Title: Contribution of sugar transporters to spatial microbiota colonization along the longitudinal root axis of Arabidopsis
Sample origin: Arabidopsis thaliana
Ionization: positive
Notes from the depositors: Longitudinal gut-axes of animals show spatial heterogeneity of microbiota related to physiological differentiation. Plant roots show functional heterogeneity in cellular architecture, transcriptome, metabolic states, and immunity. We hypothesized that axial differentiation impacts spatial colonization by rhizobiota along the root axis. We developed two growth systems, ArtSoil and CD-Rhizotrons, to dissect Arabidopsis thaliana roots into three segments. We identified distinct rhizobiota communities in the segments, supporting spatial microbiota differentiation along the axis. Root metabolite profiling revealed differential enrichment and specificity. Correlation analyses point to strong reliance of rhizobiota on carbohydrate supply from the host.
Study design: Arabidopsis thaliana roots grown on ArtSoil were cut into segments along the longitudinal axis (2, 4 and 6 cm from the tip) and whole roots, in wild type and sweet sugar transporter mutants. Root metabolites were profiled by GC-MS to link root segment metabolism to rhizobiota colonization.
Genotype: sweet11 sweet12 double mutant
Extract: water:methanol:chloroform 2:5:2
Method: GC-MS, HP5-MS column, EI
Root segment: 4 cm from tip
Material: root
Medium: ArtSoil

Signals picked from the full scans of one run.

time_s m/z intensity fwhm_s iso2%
739 180.0 1.5e3 2 -
740 215.0 1.6e3 2 -
740 114.0 2.8e3 2 -
740 216.1 9.5e3 2 -
740 231.1 5.6e3 2 -
740 303.1 4.9e3 1 -
740 217.0 4.7e3 2 -
740 218.1 4.3e3 2 -
740 213.0 2.6e3 2 -
740 202.0 2.0e3 2 -
740 304.1 1.8e3 1 -
740 232.1 1.7e3 2 -
740 214.1 1.6e3 2 -
740 173.0 1.4e3 2 -
740 420.1 1.3e3 2 -
740 305.1 1.3e3 2 23
740 100.0 4.1e3 2 -
740 172.0 3.1e3 2 -
740 141.0 2.3e3 2 -
740 220.0 1.4e3 2 -
740 201.0 1.3e3 2 -
741 204.1 5.3e3 2 -
741 286.1 1.8e3 2 -
741 333.1 1.6e3 2 25
741 175.1 4.7e3 2 -
741 197.0 3.2e3 2 -
741 176.0 1.9e3 2 -
741 86.0 2.7e3 3 -
741 89.0 2.1e3 3 -
742 284.9 1.4e3 2 -
742 397.2 7.2e3 2 10
742 377.1 5.5e3 2 9
743 145.0 2.3e3 3 -
743 117.0 9.7e3 2 -
743 129.0 4.7e3 3 -
743 257.2 9.8e3 2 12
743 132.0 5.5e3 3 -
744 211.0 2.9e3 3 -
745 283.0 2.2e3 2 -
746 457.2 1.4e3 2 -
747 214.1 2.3e3 2 -
747 323.1 1.4e3 2 -
748 591.2 1.4e3 2 -
748 340.9 2.3e3 3 -
748 327.9 1.4e3 4 -
748 326.1 4.3e3 2 -
749 271.0 2.7e3 1 -
750 232.0 1.3e3 2 -
750 207.0 4.1e3 4 22
750 326.9 3.2e3 3 -
750 231.1 1.9e3 2 -
750 281.0 1.1e4 2 19
750 401.0 9.6e3 2 26
750 415.0 4.6e3 2 27
750 267.0 3.3e3 2 -
750 384.9 1.6e3 2 -
750 205.0 2.3e3 2 -
750 398.9 1.3e3 3 -
750 245.1 5.0e3 2 19
753 217.1 3.4e3 3 -
753 189.0 1.4e3 3 -
753 218.0 1.3e3 4 -
753 204.0 1.9e3 2 -
757 98.0 1.9e3 2 -
758 307.1 3.2e3 2 23
758 275.1 1.5e3 2 -
760 245.1 2.9e3 4 -
760 171.0 1.5e3 2 -
760 174.0 2.6e3 2 -
760 191.0 2.3e3 3 -
760 170.0 1.4e3 2 -
760 260.0 1.3e3 2 -
760 90.0 1.3e3 2 -
760 159.0 1.1e4 2 10
760 213.1 8.7e3 2 -
760 115.1 8.4e3 2 -
760 215.1 7.4e3 2 -
760 333.1 6.6e3 2 26
760 348.1 6.3e3 2 15
760 72.1 6.2e3 3 -
760 243.1 6.1e3 2 -
760 118.0 5.9e3 2 -
760 204.0 5.5e3 2 -
760 114.0 5.0e3 2 -
760 216.0 4.7e3 2 -
760 172.1 4.5e3 2 -
760 203.0 4.5e3 2 -
760 259.0 3.9e3 2 -
760 101.0 3.7e3 2 -
760 144.0 3.7e3 2 -
760 316.1 3.4e3 2 18
760 244.0 3.2e3 2 -
760 102.0 2.9e3 2 -
760 214.1 2.9e3 2 -
760 169.0 2.8e3 1 -
760 125.0 1.9e3 2 -
760 158.0 1.8e3 1 -
760 242.0 1.8e3 2 -
760 229.0 1.7e3 1 -
760 336.1 1.3e3 2 -
760 173.0 1.3e3 2 -
760 140.0 1.3e3 2 -
760 154.0 1.3e3 3 -
760 145.0 1.3e3 2 -
760 217.1 7.5e3 2 -
760 128.0 4.9e3 2 -
760 129.0 3.2e3 4 -
760 84.0 2.7e3 3 -
760 305.1 2.4e3 2 -
760 221.0 2.1e3 5 -
760 230.1 1.4e3 2 -
761 246.0 1.9e3 2 -
761 408.1 1.5e3 2 -
761 271.0 4.4e3 2 26
761 307.1 2.9e3 2 -
764 197.1 2.1e3 2 -
765 174.1 4.1e3 2 -
767 231.1 1.9e3 2 -
767 197.0 2.2e3 2 -
767 212.1 1.4e3 2 -
769 233.1 1.7e3 2 -
769 307.1 1.1e4 2 17
769 205.1 2.9e3 3 -
769 277.1 2.8e3 2 -
769 160.0 2.6e3 2 -
769 189.0 4.8e3 2 -
770 169.0 2.0e3 2 -
770 187.0 1.5e3 3 -
770 303.1 1.3e3 2 -
770 416.1 1.3e3 2 -
771 204.0 3.5e3 3 -
771 142.0 1.7e3 2 -
771 159.0 1.4e3 2 -
771 84.1 7.7e3 2 -
771 230.1 3.3e3 2 -
772 157.1 7.5e3 2 -
772 83.0 6.8e3 2 -
772 90.0 6.1e3 2 -
772 158.1 6.0e3 2 -
772 275.1 3.3e3 2 -
772 160.0 2.5e3 2 -
772 139.0 2.4e3 2 -
772 185.9 1.7e3 2 -
772 140.0 1.5e3 2 -
772 229.1 4.9e3 2 -
772 172.1 2.1e3 2 -
772 258.0 1.6e3 2 -
772 185.0 1.6e3 2 -
772 257.0 2.1e3 2 -
772 243.1 2.1e3 2 -
773 220.0 1.9e3 2 -
774 188.0 2.4e3 2 -
774 181.0 2.4e3 2 -
774 114.0 1.8e3 2 -
774 128.1 1.1e4 2 -
774 116.1 9.6e3 2 -
774 85.0 6.6e3 2 -
774 166.0 3.3e3 2 -
774 183.0 3.0e3 2 -
774 224.0 2.3e3 2 -
774 255.0 2.2e3 2 -
774 216.0 2.2e3 2 -
774 316.1 1.6e3 1 -
774 301.1 1.4e3 1 -
774 232.1 4.5e3 1 -
774 109.0 3.4e3 2 -
774 80.0 2.5e3 33 -
774 98.0 2.2e3 2 -
774 211.0 2.1e3 2 -
774 144.0 1.9e3 2 -
774 273.1 1.6e3 2 -
774 240.0 1.6e3 2 -
774 233.0 1.4e3 2 -
774 205.0 1.6e3 2 -
774 169.0 1.3e3 2 -
775 171.0 1.8e3 2 -
775 219.1 1.6e3 2 -
775 245.0 1.4e3 2 -
775 129.0 8.1e3 2 -
775 145.0 3.0e3 2 -
775 165.0 2.5e3 2 -
775 288.1 2.3e3 2 16
775 203.0 1.7e3 2 -
775 221.1 5.8e3 2 -
775 306.1 2.5e3 2 -
775 261.1 2.3e3 2 -
775 222.1 1.6e3 3 -
775 275.1 7.0e3 2 -
775 272.0 1.4e3 2 -
776 244.0 1.3e3 2 -
777 231.1 3.4e3 2 -
777 96.0 2.5e3 3 -
777 95.0 1.9e3 3 -
778 98.0 2.7e3 2 -
778 66.9 2.5e3 34 -
778 81.0 2.4e3 2 -
778 82.1 2.2e3 3 -
778 277.1 4.3e3 2 -
778 99.1 4.2e3 2 -
778 128.0 3.9e3 2 -
778 83.1 3.4e3 2 -
778 123.1 3.4e3 2 -
778 180.1 3.2e3 2 -
778 189.0 3.2e3 2 -
778 137.1 3.1e3 2 -
778 321.1 3.1e3 2 16
778 109.0 2.4e3 2 -
778 138.0 1.7e3 2 -
778 125.1 1.4e3 2 -
778 160.1 5.4e3 2 -
778 102.0 5.3e3 2 -
778 362.2 4.9e3 2 16
778 258.1 2.5e3 2 -
778 179.1 2.3e3 2 -
778 111.1 2.3e3 2 -
778 257.0 2.1e3 3 -
778 151.0 1.8e3 3 -
778 161.0 1.5e3 2 -
778 259.0 1.4e3 3 -
778 162.0 1.3e3 2 -
778 230.1 4.9e3 2 -
778 245.1 2.1e3 2 -
778 144.1 2.0e3 2 -
778 232.0 1.8e3 2 -
779 204.0 2.6e3 3 -
779 255.0 4.1e3 2 -
779 346.1 1.8e3 2 -
779 345.1 4.4e3 1 -
780 307.1 1.8e3 2 -
780 319.1 1.8e3 2 -
781 138.9 1.6e3 2 -
781 114.0 5.7e3 2 -
781 86.0 3.1e3 2 -
781 224.0 1.5e3 2 -
781 236.0 1.5e3 2 -
781 113.0 8.1e3 2 -
781 267.0 1.8e3 2 -
782 103.0 1.1e4 2 -
782 143.0 5.6e3 2 -
782 101.0 4.1e3 2 -
782 116.0 3.2e3 2 -
782 155.0 2.9e3 2 -
782 104.0 1.8e3 2 -
782 159.0 1.3e3 2 -
782 133.0 9.2e3 2 -
782 117.0 6.6e3 2 -
782 243.1 5.9e3 2 -
782 161.0 4.5e3 1 28
782 142.0 3.2e3 2 -
782 190.0 3.1e3 2 -
782 171.0 2.9e3 2 -
782 317.1 2.5e3 2 -
782 245.0 2.5e3 1 14
782 81.0 2.4e3 2 -
782 157.0 1.9e3 5 -
782 231.0 1.8e3 2 -
782 177.0 1.7e3 2 -
782 273.0 1.7e3 2 24
782 332.1 1.6e3 1 -
782 145.0 1.5e3 2 -
782 169.0 1.4e3 2 -
782 244.1 2.1e3 3 -
782 305.1 1.5e3 1 -
782 183.0 1.4e3 2 -
782 272.0 1.2e3 4 -
783 170.0 1.3e3 2 -
783 260.1 1.1e4 2 12
783 128.0 3.1e3 3 -
784 70.0 2.9e3 5 -
784 242.2 5.4e3 2 -
784 223.0 1.4e3 2 -
784 221.1 9.2e3 2 -
784 340.9 1.6e3 2 -
785 207.0 5.5e3 2 -
785 295.0 3.8e3 2 27
785 281.0 2.9e3 2 24
785 222.0 2.7e3 2 -
785 369.1 1.8e3 2 28
785 207.9 1.5e3 2 -
785 173.0 2.4e3 2 -
786 269.0 1.6e3 2 -
788 197.1 3.7e3 3 -
791 416.1 2.6e3 2 25
792 430.2 1.8e3 2 -
793 299.0 3.0e3 2 -
795 304.1 7.2e3 2 -
795 305.1 5.4e3 2 -
795 214.1 3.7e3 2 -
795 112.0 3.1e3 2 -
795 231.1 2.8e3 2 -
795 212.1 2.5e3 2 -
795 347.2 2.5e3 2 -
795 151.0 2.0e3 3 -
795 99.0 1.9e3 3 -
795 344.2 9.6e3 2 -
795 221.1 8.5e3 2 -
795 72.1 8.0e3 2 -
795 113.0 7.3e3 2 -
795 100.0 7.1e3 2 -
795 101.0 7.1e3 2 -
795 306.1 6.9e3 2 -
795 329.1 6.3e3 2 -
795 245.1 6.2e3 2 -
795 116.0 6.2e3 2 -
795 115.0 5.3e3 2 -
795 200.0 5.1e3 2 -
795 158.0 4.7e3 2 -
795 202.1 4.5e3 2 -
795 172.0 4.4e3 1 -
795 434.2 3.6e3 1 24
795 161.0 3.2e3 2 -
795 163.0 3.2e3 2 -
795 114.0 3.1e3 2 -
795 260.1 3.1e3 2 -
795 84.0 2.9e3 2 -
795 255.1 2.9e3 2 -
795 201.0 2.8e3 2 -
795 331.1 2.7e3 2 -
795 154.0 2.7e3 2 -
795 330.1 2.6e3 2 -
795 292.1 2.5e3 2 -
795 140.0 2.5e3 2 -
795 222.0 2.3e3 2 -
795 288.1 2.3e3 2 -
795 160.0 2.2e3 3 -
795 173.0 2.0e3 2 -
795 187.0 1.8e3 2 -
795 144.0 1.8e3 2 -
795 247.1 1.6e3 2 -
795 141.0 1.4e3 3 -
795 232.0 1.3e3 2 -
795 242.0 1.3e3 2 -
795 272.1 1.3e3 2 -
795 345.2 8.5e3 2 -
795 139.0 8.3e3 2 -
795 211.1 8.2e3 2 -
795 291.1 6.9e3 2 -
795 230.1 6.7e3 2 -
795 301.1 6.6e3 1 21
795 175.0 6.0e3 3 -
795 244.1 5.9e3 2 -
795 132.0 5.7e3 2 -
795 419.2 5.1e3 2 21
795 346.1 4.1e3 1 -
795 143.0 3.8e3 2 -
795 150.0 3.5e3 2 -
795 135.0 3.2e3 2 -
795 102.0 2.8e3 3 -
795 246.1 2.4e3 2 -
795 257.1 2.4e3 2 -
795 142.0 2.2e3 2 -
795 215.1 2.2e3 2 -
795 271.1 2.0e3 2 -
795 170.0 1.9e3 2 -
795 83.0 1.8e3 3 -
795 213.0 1.8e3 2 -
795 153.0 1.7e3 2 -
795 256.0 1.6e3 2 -
795 88.0 1.5e3 2 -
796 422.2 6.2e3 2 22
796 171.0 3.3e3 2 -
796 145.1 3.2e3 2 -
796 177.0 2.9e3 2 -
796 395.1 2.7e3 2 28
796 159.0 2.5e3 2 -
796 81.0 1.6e3 3 -
796 89.0 5.1e3 2 -
796 186.1 3.8e3 3 -
796 176.0 1.5e3 3 -
797 174.1 8.6e3 2 -
798 257.1 4.1e3 2 -
802 271.2 1.7e3 2 -
803 295.0 2.5e3 2 16
805 205.0 3.4e3 2 -
805 88.1 1.6e3 2 -
805 116.0 9.7e3 2 -
805 161.1 4.3e3 2 -
805 101.0 3.5e3 3 -
806 88.0 1.5e3 3 -
807 297.0 1.4e3 2 -
808 266.9 1.4e3 2 -
809 259.1 4.8e3 2 17
809 349.1 3.5e3 2 17
810 187.0 1.4e3 3 -
810 243.1 9.6e3 2 -
810 171.0 8.3e3 2 -
810 186.0 4.1e3 2 -
811 307.1 7.4e3 2 18
811 319.1 7.0e3 2 16
811 334.1 6.6e3 2 -
811 189.0 5.2e3 3 -
811 335.1 3.6e3 2 -
811 305.1 2.7e3 3 -
811 430.2 1.8e3 1 21
811 322.1 1.6e3 2 21
811 511.2 1.6e3 2 -
811 394.2 6.8e3 2 20
811 393.1 2.5e3 2 -
811 277.1 1.9e3 2 -
811 306.1 1.6e3 2 -
